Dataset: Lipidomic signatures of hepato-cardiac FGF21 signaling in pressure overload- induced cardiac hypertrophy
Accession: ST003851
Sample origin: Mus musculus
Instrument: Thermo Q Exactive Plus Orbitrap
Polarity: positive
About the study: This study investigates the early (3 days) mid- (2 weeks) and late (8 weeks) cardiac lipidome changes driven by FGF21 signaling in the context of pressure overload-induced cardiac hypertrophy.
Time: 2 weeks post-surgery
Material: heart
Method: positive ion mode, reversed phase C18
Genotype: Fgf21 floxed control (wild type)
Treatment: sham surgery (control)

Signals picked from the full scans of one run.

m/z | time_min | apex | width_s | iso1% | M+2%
839.5366 | 10.97 | 1.2e5 | 15 | - | -
724.5250 | 10.98 | 3.1e5 | 14 | 43 | -
732.5543 | 10.98 | 1.9e5 | 21 | 44 | -
857.6747 | 10.98 | 9.0e4 | 12 | - | -
306.1905 | 10.98 | 8.6e4 | 65 | - | -
859.6720 | 10.99 | 9.4e4 | 19 | - | -
434.3108 | 10.99 | 6.8e4 | 78 | - | -
820.5854 | 11.01 | 3.8e5 | 24 | 54 | -
738.5859 | 11.01 | 1.7e5 | 9 | 58 | -
814.5337 | 11.01 | 1.0e5 | 15 | 48 | -
823.6026 | 11.02 | 1.5e5 | 14 | - | -
748.5649 | 11.04 | 1.8e5 | 14 | 52 | -
822.5993 | 11.07 | 3.3e5 | 14 | - | -
822.6367 | 11.09 | 1.0e6 | 21 | 53 | 14
652.5511 | 11.09 | 7.8e5 | 10 | 40 | -
858.6691 | 11.09 | 1.6e5 | 21 | - | -
803.6253 | 11.09 | 1.4e5 | 19 | - | -
352.2323 | 11.09 | 1.1e5 | 85 | - | -
790.5139 | 11.09 | 6.8e4 | 8 | - | -
796.5234 | 11.10 | 2.4e5 | 9 | 45 | -
774.5405 | 11.12 | 1.6e6 | 9 | 47 | -
164.1432 | 11.12 | 4.3e5 | 272 | - | -
839.6624 | 11.13 | 1.7e5 | 7 | 58 | -
853.6784 | 11.13 | 1.4e5 | 10 | 54 | -
611.5397 | 11.13 | 7.9e4 | 13 | - | -
408.2588 | 11.13 | 6.7e4 | 166 | - | -
184.0731 | 11.14 | 5.3e5 | 6 | - | -
860.6138 | 11.14 | 3.7e5 | 15 | 55 | -
896.6843 | 11.19 | 3.8e5 | 15 | 52 | 20
888.6247 | 11.19 | 1.4e5 | 11 | - | -
900.5865 | 11.19 | 6.9e4 | 20 | - | -
542.6330 | 11.19 | 6.8e4 | 11 | - | -
158.1650 | 11.21 | 7.0e4 | 190 | - | -
723.1762 | 11.23 | 7.5e4 | 14 | 119 | -
863.6165 | 11.24 | 9.5e5 | 11 | 31 | -
888.6462 | 11.24 | 9.3e5 | 15 | 57 | 16
921.6875 | 11.24 | 3.4e5 | 13 | - | -
850.6106 | 11.24 | 6.9e4 | 21 | - | -
184.0731 | 11.26 | 1.2e6 | 13 | 6 | -
684.2028 | 11.26 | 7.6e5 | 11 | 54 | 38
884.6128 | 11.26 | 4.2e5 | 21 | 52 | 17
804.6258 | 11.26 | 2.4e5 | 24 | - | -
817.6908 | 11.26 | 2.3e5 | 13 | 48 | -
865.6774 | 11.26 | 1.5e5 | 15 | - | -
879.6931 | 11.26 | 1.0e5 | 15 | 57 | -
784.6278 | 11.26 | 1.0e5 | 19 | - | -
486.4065 | 11.26 | 8.8e4 | 10 | - | -
782.1206 | 11.26 | 8.6e4 | 16 | - | -
542.8836 | 11.26 | 6.7e4 | 17 | - | -
906.6671 | 11.27 | 9.5e4 | 12 | 48 | -
920.6838 | 11.29 | 5.8e5 | 13 | - | -
797.5923 | 11.29 | 4.0e5 | 21 | - | -
576.5711 | 11.29 | 2.1e5 | 16 | - | -
804.5509 | 11.29 | 1.9e5 | 18 | 53 | -
208.1330 | 11.29 | 1.1e5 | 268 | - | -
793.6289 | 11.29 | 1.1e5 | 19 | - | -
206.1021 | 11.29 | 6.8e4 | 161 | - | -
761.6287 | 11.30 | 1.0e6 | 7 | - | -
805.6290 | 11.30 | 1.4e5 | 19 | - | -
922.6907 | 11.30 | 1.2e5 | 11 | - | -
741.6282 | 11.30 | 7.7e4 | 10 | - | -
918.6854 | 11.30 | 7.6e4 | 9 | - | -
800.5557 | 11.32 | 7.9e5 | 23 | 46 | -
808.6380 | 11.32 | 8.4e4 | 19 | - | -
866.6825 | 11.32 | 8.3e4 | 14 | - | -
577.5742 | 11.33 | 8.3e4 | 17 | - | -
185.1646 | 11.33 | 6.9e4 | 91 | - | -
822.5379 | 11.34 | 8.6e4 | 23 | - | -
775.6302 | 11.34 | 6.9e4 | 18 | - | -
830.6744 | 11.34 | 6.9e4 | 14 | - | -
798.5955 | 11.36 | 1.8e5 | 17 | - | -
794.6032 | 11.36 | 1.6e5 | 34 | - | -
804.5896 | 11.36 | 1.4e5 | 13 | 62 | -
802.5605 | 11.36 | 9.7e4 | 21 | - | -
866.5966 | 11.37 | 8.4e4 | 14 | - | -
849.6034 | 11.37 | 7.7e4 | 20 | - | -
790.5735 | 11.40 | 5.2e5 | 19 | 52 | -
808.5852 | 11.40 | 4.4e5 | 14 | 50 | -
298.1855 | 11.40 | 6.7e4 | 188 | - | -
795.6066 | 11.41 | 8.9e4 | 35 | - | -
724.6087 | 11.42 | 1.3e5 | 17 | 49 | -
798.6360 | 11.42 | 8.2e4 | 37 | 71 | -
704.5594 | 11.45 | 2.7e5 | 21 | 42 | -
783.1012 | 11.47 | 8.0e4 | 10 | - | -
820.6532 | 11.48 | 8.3e5 | 18 | 46 | 11
869.5594 | 11.50 | 1.5e5 | 14 | 46 | -
806.6364 | 11.50 | 1.1e5 | 19 | - | -
634.5405 | 11.51 | 2.2e5 | 12 | 44 | -
852.5695 | 11.51 | 1.1e5 | 12 | 40 | -
820.5847 | 11.54 | 7.0e5 | 13 | 48 | -
195.1224 | 11.54 | 1.5e5 | 6 | - | -
842.5661 | 11.54 | 7.4e4 | 11 | 65 | -
792.5881 | 11.55 | 7.3e4 | 20 | - | -
865.6508 | 11.58 | 5.6e5 | 17 | 32 | -
768.5773 | 11.61 | 1.9e5 | 11 | 58 | -
786.5845 | 11.61 | 1.1e5 | 7 | 68 | -
838.6538 | 11.61 | 1.1e5 | 7 | 61 | -
796.6068 | 11.62 | 1.1e5 | 9 | - | -
750.5414 | 11.64 | 7.4e5 | 14 | 42 | -
772.5232 | 11.64 | 1.1e5 | 14 | 50 | -
665.5115 | 11.65 | 8.6e4 | 11 | - | -
834.6531 | 11.67 | 3.3e5 | 13 | 27 | -
214.2275 | 11.67 | 1.3e5 | 217 | - | -
1490.1508 | 11.67 | 7.1e4 | 11 | 91 | -
587.5391 | 11.67 | 6.9e4 | 12 | - | -
660.5561 | 11.68 | 5.6e5 | 12 | 39 | 10
876.6469 | 11.68 | 1.4e5 | 14 | 60 | -
815.6604 | 11.68 | 1.1e5 | 13 | 60 | -
688.5885 | 11.68 | 8.6e4 | 10 | - | -
1456.1066 | 11.68 | 7.3e4 | 11 | 106 | -
829.6795 | 11.68 | 7.1e4 | 15 | - | -
914.6620 | 11.68 | 7.0e4 | 14 | - | -
723.5104 | 11.70 | 8.8e4 | 26 | - | -
677.4649 | 11.70 | 7.8e4 | 15 | - | -
754.5751 | 11.71 | 1.1e6 | 14 | 45 | 11
833.6500 | 11.71 | 6.3e5 | 15 | - | -
742.6110 | 11.71 | 2.1e5 | 22 | - | -
758.6054 | 11.71 | 1.5e5 | 12 | - | -
847.6535 | 11.71 | 1.1e5 | 5 | - | -
849.6205 | 11.71 | 8.9e4 | 22 | - | -
195.1377 | 11.71 | 7.4e4 | 23 | - | -
850.6308 | 11.73 | 6.7e5 | 18 | 54 | 15
792.6263 | 11.73 | 3.8e5 | 26 | - | -
858.5973 | 11.73 | 1.7e5 | 13 | 53 | -
758.5698 | 11.74 | 8.5e5 | 17 | 48 | -
848.6751 | 11.78 | 3.0e5 | 24 | 27 | -
832.6526 | 11.78 | 2.8e5 | 22 | - | -
572.3995 | 11.78 | 1.6e5 | 10 | 93 | -
809.6168 | 11.78 | 6.9e4 | 10 | - | -
184.0730 | 11.79 | 9.0e5 | 5 | - | -
921.7252 | 11.79 | 1.3e5 | 26 | - | -
858.0952 | 11.79 | 1.3e5 | 12 | 71 | -
823.6072 | 11.79 | 1.0e5 | 13 | - | -
807.6326 | 11.80 | 1.1e6 | 18 | 50 | -
786.6415 | 11.80 | 8.4e5 | 13 | 43 | -
781.5954 | 11.80 | 7.3e5 | 14 | 26 | -
743.6134 | 11.80 | 1.0e5 | 22 | - | -
573.0680 | 11.81 | 1.2e5 | 10 | - | -
184.0731 | 11.82 | 7.6e5 | 10 | - | -
802.5703 | 11.82 | 1.7e5 | 13 | 43 | -
922.7295 | 11.82 | 9.9e4 | 24 | - | -
780.5920 | 11.83 | 1.7e6 | 14 | - | -
847.6720 | 11.83 | 1.1e6 | 25 | - | -
826.6307 | 11.83 | 3.9e5 | 21 | 54 | -
550.6280 | 11.83 | 2.3e5 | 21 | 45 | -
809.6391 | 11.83 | 1.3e5 | 18 | - | -
734.6055 | 11.83 | 1.2e5 | 25 | - | -
1205.4047 | 11.83 | 8.2e4 | 10 | - | -
790.5736 | 11.85 | 1.1e6 | 14 | 60 | 14
826.5714 | 11.85 | 4.2e5 | 31 | 47 | -
809.1148 | 11.85 | 9.1e4 | 11 | - | -
891.5378 | 11.85 | 7.6e4 | 28 | - | -
811.0975 | 11.87 | 1.7e5 | 20 | - | -
878.5853 | 11.88 | 1.6e5 | 37 | - | -
812.5552 | 11.88 | 1.2e5 | 16 | 54 | -
895.5754 | 11.90 | 2.4e5 | 42 | - | -
868.5566 | 11.90 | 9.2e4 | 41 | - | -
879.5881 | 11.93 | 9.1e4 | 36 | - | -
566.5505 | 11.94 | 1.4e6 | 10 | 40 | 7
667.6709 | 11.94 | 1.2e5 | 12 | 47 | -
548.5400 | 11.95 | 8.2e5 | 10 | 41 | 8
686.5718 | 11.95 | 5.2e5 | 14 | 45 | -
818.5655 | 11.95 | 2.3e5 | 13 | 45 | -
610.5881 | 11.95 | 1.3e5 | 10 | 44 | -
653.6557 | 11.95 | 1.2e5 | 11 | 54 | -
588.5322 | 11.97 | 2.1e5 | 11 | 44 | -
624.6037 | 11.97 | 1.8e5 | 9 | 37 | -
691.5273 | 11.97 | 9.1e4 | 10 | 55 | -
714.6033 | 11.97 | 8.3e4 | 11 | 54 | -
770.5705 | 11.98 | 2.0e5 | 13 | 50 | -
846.6002 | 12.01 | 1.4e5 | 13 | 63 | -
751.8430 | 12.01 | 1.3e5 | 15 | 136 | -
896.5791 | 12.01 | 1.2e5 | 28 | - | -
564.3840 | 12.01 | 1.0e5 | 13 | - | -
302.1957 | 12.01 | 9.1e4 | 330 | - | -
564.1332 | 12.01 | 8.9e4 | 16 | 78 | -
842.5666 | 12.02 | 4.0e5 | 13 | 55 | 15
195.1225 | 12.05 | 1.6e5 | 12 | - | -
864.5487 | 12.07 | 9.4e4 | 14 | 53 | -
185.9832 | 12.12 | 8.2e4 | 223 | - | -
652.5876 | 12.12 | 7.4e4 | 8 | - | -
610.5409 | 12.13 | 1.1e6 | 10 | 38 | 8
631.4698 | 12.13 | 2.5e5 | 9 | 42 | -
838.6317 | 12.15 | 1.6e6 | 20 | 55 | -
615.4961 | 12.15 | 9.9e5 | 9 | 40 | 8
638.5719 | 12.15 | 1.5e5 | 10 | 37 | -
860.6137 | 12.15 | 1.4e5 | 17 | 53 | -
575.5034 | 12.15 | 7.9e4 | 11 | - | -
195.1225 | 12.20 | 1.4e5 | 9 | - | -
182.1902 | 12.20 | 6.8e4 | 170 | - | -
730.5751 | 12.24 | 1.0e6 | 15 | 44 | 10
742.5361 | 12.24 | 2.6e5 | 15 | 51 | -
764.5193 | 12.24 | 8.4e4 | 15 | 49 | -
720.5546 | 12.26 | 1.7e6 | 14 | 44 | 10
804.5904 | 12.28 | 2.4e5 | 14 | 52 | -
872.6849 | 12.28 | 1.0e5 | 16 | 64 | -
886.6294 | 12.28 | 7.2e4 | 21 | - | -
864.6474 | 12.29 | 7.7e5 | 23 | 53 | 16
195.1226 | 12.29 | 1.4e5 | 4 | - | -
921.5919 | 12.33 | 6.8e4 | 40 | - | -
